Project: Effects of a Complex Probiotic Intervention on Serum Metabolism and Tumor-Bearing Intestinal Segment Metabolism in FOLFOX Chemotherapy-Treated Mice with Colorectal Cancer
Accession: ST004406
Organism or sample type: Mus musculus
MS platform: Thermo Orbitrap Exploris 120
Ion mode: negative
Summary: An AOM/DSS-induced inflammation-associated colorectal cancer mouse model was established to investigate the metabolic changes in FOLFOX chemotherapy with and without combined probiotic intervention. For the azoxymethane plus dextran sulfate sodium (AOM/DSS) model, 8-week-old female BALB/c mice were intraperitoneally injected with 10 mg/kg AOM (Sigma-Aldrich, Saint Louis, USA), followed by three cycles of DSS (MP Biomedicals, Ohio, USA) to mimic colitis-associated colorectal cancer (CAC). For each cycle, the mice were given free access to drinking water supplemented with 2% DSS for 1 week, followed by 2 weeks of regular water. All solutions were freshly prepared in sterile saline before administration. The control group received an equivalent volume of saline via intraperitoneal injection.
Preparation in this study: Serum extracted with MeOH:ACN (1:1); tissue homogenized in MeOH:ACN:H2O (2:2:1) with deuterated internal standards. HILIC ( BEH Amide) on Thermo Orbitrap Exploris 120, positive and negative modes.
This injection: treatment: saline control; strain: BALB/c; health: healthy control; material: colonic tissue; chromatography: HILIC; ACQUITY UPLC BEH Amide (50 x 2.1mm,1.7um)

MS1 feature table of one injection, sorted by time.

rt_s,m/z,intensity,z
236,391.996,1.1e5,-
237,353.076,1.4e6,1
237,306.075,1.2e6,-
237,235.953,9.5e5,-
237,421.027,9.2e5,1
237,226.011,3.5e5,-
237,244.022,3.2e5,-
237,375.058,3.1e5,-
237,260.088,2.6e5,-
237,247.993,1.8e5,-
237,277.999,1.8e5,-
237,166.983,1.7e5,-
237,307.114,1.6e5,-
237,203.022,1.2e5,-
238,217.002,7.8e5,-
238,343.068,6.3e5,-
238,257.006,5.9e5,-
238,226.995,3.9e5,-
238,203.067,3.1e5,-
238,96.969,2.9e5,-
238,558.063,2.6e5,-
238,320.055,2.3e5,-
238,135.970,2.0e5,-
238,425.071,1.7e5,-
238,276.931,1.4e5,-
238,356.170,1.3e5,-
238,359.041,1.2e5,-
238,202.026,1.1e5,-
238,194.905,1.4e6,-
238,191.019,1.3e6,-
238,210.972,1.1e6,-
238,270.938,5.6e5,-
238,287.952,5.0e5,-
238,282.974,3.7e5,-
238,367.018,2.9e5,-
238,385.029,2.6e5,-
238,132.995,2.3e5,-
238,82.954,2.0e5,-
238,269.942,1.7e5,-
238,209.030,1.5e5,-
238,198.954,1.4e5,-
238,130.014,1.3e5,-
239,419.053,4.0e5,-
239,356.004,3.9e5,-
239,275.021,2.5e5,-
239,475.953,1.9e5,-
239,451.043,1.6e5,-
239,174.004,1.2e5,-
240,254.893,1.1e6,-
240,198.918,5.0e5,-
240,238.879,2.0e5,-
240,428.817,2.0e5,-
240,332.846,1.4e5,-
240,237.882,1.3e5,-
240,635.061,1.2e5,-
240,97.959,1.3e6,-
240,236.883,1.3e6,-
240,156.926,4.9e5,-
240,176.933,4.5e5,-
240,198.927,4.1e5,-
240,505.854,4.1e5,-
240,175.936,3.9e5,-
240,79.957,3.9e5,-
240,294.889,3.8e5,-
240,276.875,3.1e5,-
240,178.912,2.7e5,-
240,1116.222,1.8e5,-
240,196.910,1.7e5,-
240,256.889,1.5e5,-
240,396.824,1.5e5,-
240,197.921,1.3e5,-
241,314.863,8.2e5,-
241,330.840,6.0e5,-
241,412.842,5.9e5,-
241,316.871,3.4e5,-
241,661.088,2.6e5,-
241,179.882,2.6e5,-
241,563.121,2.4e5,-
241,220.938,2.1e5,-
241,218.913,1.9e5,-
241,316.859,1.6e5,-
241,217.908,1.5e5,-
241,987.813,1.4e5,-
241,413.289,1.4e5,-
241,625.803,1.3e5,-
242,218.904,1.0e6,-
242,450.799,9.8e5,-
242,259.838,8.2e5,-
242,330.850,6.3e5,-
242,338.852,5.6e5,-
242,570.746,4.1e5,-
242,474.776,3.5e5,-
242,458.801,3.2e5,-
242,532.792,2.3e5,-
242,452.796,2.2e5,-
242,234.879,2.2e5,-
242,548.764,2.0e5,-
242,368.805,1.6e5,-
242,328.235,1.4e5,-
242,260.838,1.3e5,-
242,414.837,1.2e5,-
242,490.751,1.1e5,-
242,472.780,1.5e6,-
242,224.980,8.5e5,-
242,196.885,7.7e5,-
242,238.890,7.1e5,-
242,592.729,6.7e5,-
242,576.755,5.8e5,-
242,158.993,4.6e5,-
242,358.838,4.6e5,-
242,178.962,4.1e5,-
242,488.754,3.9e5,-
242,118.941,3.8e5,-
242,594.726,2.1e5,-
242,178.950,1.6e5,-
243,251.957,1.2e6,-
243,200.944,8.2e5,-
243,226.995,5.1e5,-
243,288.986,4.2e5,-
243,260.872,4.1e5,-
243,181.937,4.0e5,-
243,282.947,3.6e5,-
243,218.943,3.3e5,-
243,276.846,3.1e5,-
243,330.891,3.0e5,-
243,254.864,2.7e5,-
243,298.921,2.5e5,-
243,314.945,2.4e5,-
243,324.962,2.2e5,-
243,354.973,2.1e5,-
243,392.922,1.8e5,-
243,251.979,1.8e5,-
243,352.044,1.1e5,-
243,138.970,1.1e5,-
244,270.938,1.5e6,-
244,110.985,1.0e6,-
244,153.990,9.1e5,-
244,266.957,6.5e5,-
244,366.925,6.4e5,-
244,444.021,6.3e5,-
244,337.033,5.1e5,-
244,312.854,4.9e5,-
244,269.942,4.0e5,-
244,272.882,4.0e5,-
244,257.006,3.8e5,-
244,310.853,3.2e5,-
244,177.003,3.2e5,-
244,348.915,3.1e5,-
244,243.986,2.9e5,-
244,309.855,2.8e5,-
244,306.856,2.7e5,-
244,196.894,2.6e5,-
244,208.937,2.6e5,-
244,311.855,2.2e5,-
244,312.985,2.1e5,-
244,466.003,2.0e5,-
244,210.910,1.8e5,-
244,308.854,1.8e5,-
244,390.979,1.7e5,-
244,365.929,1.5e5,-
244,240.870,1.5e5,-
244,288.887,1.4e5,-
244,242.936,1.3e5,-
244,313.948,1.2e5,-
244,238.869,1.2e5,-
244,313.968,1.1e5,-
245,415.061,1.5e6,1
245,85.029,1.4e6,-
245,111.008,1.2e6,-
245,453.006,9.6e5,-
245,313.003,5.2e5,-
245,236.987,5.0e5,-
245,268.915,4.3e5,-
245,314.964,4.2e5,-
245,432.983,4.2e5,-
245,240.975,3.6e5,-
245,497.064,3.5e5,-
245,418.036,2.8e5,-
245,474.989,2.7e5,-
245,315.011,2.7e5,-
245,317.027,2.6e5,-
245,303.011,2.5e5,-
245,338.988,2.4e5,-
245,305.044,2.2e5,-
245,436.050,2.1e5,-
245,572.957,2.0e5,-
245,445.036,2.0e5,-
245,285.001,2.0e5,-
245,513.038,1.9e5,-
245,420.009,1.9e5,-
245,384.983,1.5e5,-
245,290.098,1.5e5,-
245,168.006,1.3e5,-
245,312.007,1.3e5,-
245,235.991,1.3e5,-
245,200.980,1.1e5,-
245,331.042,1.1e5,-
245,132.030,1.1e6,-
245,258.985,8.0e5,-
245,261.001,8.0e5,-
245,287.016,5.4e5,1
245,115.003,3.9e5,-
245,428.058,3.2e5,-
245,313.990,3.1e5,-
245,274.056,2.5e5,-
245,268.973,2.0e5,-
245,341.003,2.0e5,-
245,343.018,1.5e5,-
245,288.940,1.5e5,-
245,246.967,1.5e5,-
245,300.011,1.3e5,-
245,242.990,1.2e5,-
245,231.014,1.1e5,-
246,317.098,1.0e6,-
246,301.032,7.0e5,1
246,290.954,2.3e5,-
246,441.992,1.5e5,-
246,250.993,1.3e5,-
247,319.042,1.1e6,1
247,404.045,4.0e5,1
247,613.138,3.2e5,-
247,253.009,2.9e5,-
247,274.989,1.5e5,-
247,426.027,1.5e5,-
247,147.946,1.1e5,-
247,306.075,7.9e5,1
247,99.006,4.4e5,-
247,303.082,2.8e5,-
247,326.978,2.1e5,-
247,255.983,1.8e5,-
247,334.124,1.2e5,-
247,588.103,1.0e5,-
248,566.121,5.6e5,1
248,210.991,2.2e5,-
248,348.959,1.4e5,-
248,328.057,1.2e5,-
249,165.019,8.2e5,-
249,311.014,4.0e5,-
249,291.082,2.8e5,-
249,319.006,2.4e5,-
249,263.988,2.4e5,-
249,329.029,2.3e5,-
249,211.000,1.7e5,-
249,246.986,1.3e5,-
249,565.046,1.2e5,-
249,326.988,1.1e5,-
249,209.009,1.1e5,-
249,340.988,1.1e5,-
249,271.056,1.4e6,-
249,138.980,1.3e6,-
249,284.017,7.8e5,-
249,323.028,6.1e5,1
249,228.975,4.9e5,-
249,246.061,3.2e5,-
249,281.978,2.2e5,-
249,298.069,2.1e5,-
249,226.011,1.5e5,-
249,220.983,1.3e5,-
249,302.027,1.2e5,-
249,216.957,1.1e5,-
250,285.996,8.3e5,-
250,282.974,7.9e5,-
250,281.014,3.4e5,-
250,218.030,3.3e5,-
250,362.049,2.3e5,-
250,241.002,2.0e5,-
250,146.045,1.9e5,-
250,162.030,1.4e5,-
250,156.005,1.1e5,-
251,175.024,1.1e6,-
251,359.063,8.5e5,1
251,209.975,5.8e5,-
251,132.995,4.4e5,-
251,445.052,3.1e5,-
251,435.048,2.7e5,-
251,375.037,2.7e5,-
251,441.067,1.9e5,-
251,272.088,1.7e5,-
251,157.014,1.6e5,-
251,382.051,1.4e5,-
251,457.039,1.1e5,-
251,449.059,1.1e5,-
251,422.059,1.0e5,-
252,652.079,4.4e5,-
252,244.022,2.1e5,-
252,325.536,1.9e5,-
252,674.061,1.7e5,-
252,330.996,6.6e5,1
252,376.042,4.1e5,-
252,199.001,1.6e5,-
252,398.026,1.3e5,-
252,451.024,1.2e5,-
252,392.017,1.1e5,-
253,369.020,3.6e5,-
253,290.945,3.1e5,-
253,235.008,2.5e5,-
253,243.027,2.0e5,-
253,329.999,1.6e5,-
253,155.020,1.4e5,-
253,384.995,1.3e5,-
254,194.905,1.5e6,-
254,287.952,1.2e6,-
254,300.048,1.2e6,1
254,146.965,9.6e5,-
254,254.014,3.5e5,-
254,204.014,2.5e5,-
254,145.014,1.7e5,-
254,313.930,1.4e5,-
254,235.953,5.8e5,-
254,198.954,2.4e5,-
254,384.032,1.6e5,-
255,261.072,5.1e5,-
255,651.095,4.9e5,1
255,283.027,1.9e5,1
255,211.996,1.5e5,-
255,629.052,1.5e5,-
255,315.022,1.3e5,-
256,275.088,7.4e5,1
256,117.019,4.7e5,-
256,161.008,1.5e5,-
256,673.077,1.4e5,-
256,297.069,1.3e5,-
256,274.975,1.3e5,-
256,482.100,1.1e5,-
257,262.953,7.7e5,-
257,196.975,6.9e5,-
257,166.975,3.1e5,-
257,247.056,1.5e5,-
257,210.991,1.5e5,-
257,205.035,1.4e5,-
257,367.925,1.2e5,-
257,426.021,1.2e6,1
257,289.948,5.7e5,-
257,338.065,3.7e5,-
257,448.003,2.8e5,-
257,110.970,2.6e5,-
257,223.019,1.9e5,-
257,211.971,1.2e5,-
258,317.027,7.7e5,-
258,274.933,2.0e5,-
258,274.140,1.2e5,-
258,307.993,1.2e5,-
259,232.952,1.0e6,-
259,244.970,8.6e5,-
259,366.926,6.8e5,-
259,322.044,5.4e5,1
259,310.929,5.3e5,1
259,254.899,4.3e5,-
259,214.941,4.1e5,-
259,272.882,4.0e5,-
259,310.956,3.8e5,-
259,176.956,2.7e5,-
259,258.959,2.1e5,-
259,252.942,1.6e5,-
259,266.951,1.4e5,-
259,239.952,1.2e5,-
259,332.938,1.2e5,-
260,200.965,4.3e5,-
260,628.069,1.7e5,-
260,289.032,9.1e5,1
260,173.965,6.2e5,-
260,340.930,2.7e5,-
260,195.905,2.4e5,-
260,365.929,1.7e5,-
261,362.049,8.6e5,1
261,101.980,3.4e5,-
261,314.976,1.2e5,-
262,189.003,4.6e5,-
262,299.005,1.9e5,-
262,289.114,1.8e5,-
262,384.031,1.7e5,-
262,276.931,1.6e5,-
262,170.991,1.4e5,-
263,217.002,9.4e5,1
263,143.991,3.7e5,-
263,610.111,1.4e5,-
263,305.022,1.2e5,-
263,201.025,8.7e5,1
263,172.957,3.5e5,-
263,441.032,1.5e5,-
263,154.062,1.4e5,-
263,381.007,1.2e5,-
264,154.947,2.2e5,-
265,87.008,2.0e5,-
266,314.975,9.4e5,-
266,341.024,4.7e5,-
266,425.079,4.6e5,1
266,293.996,4.3e5,-
266,519.051,2.5e5,-
266,343.999,2.3e5,-
266,370.998,1.8e5,-
266,336.999,1.5e5,-
266,337.039,1.4e5,-
266,372.969,1.1e6,1
266,193.023,5.2e5,1
266,378.981,4.4e5,-
266,349.016,3.3e5,-
266,371.973,2.5e5,-
266,282.957,2.1e5,-
266,394.955,1.5e5,-
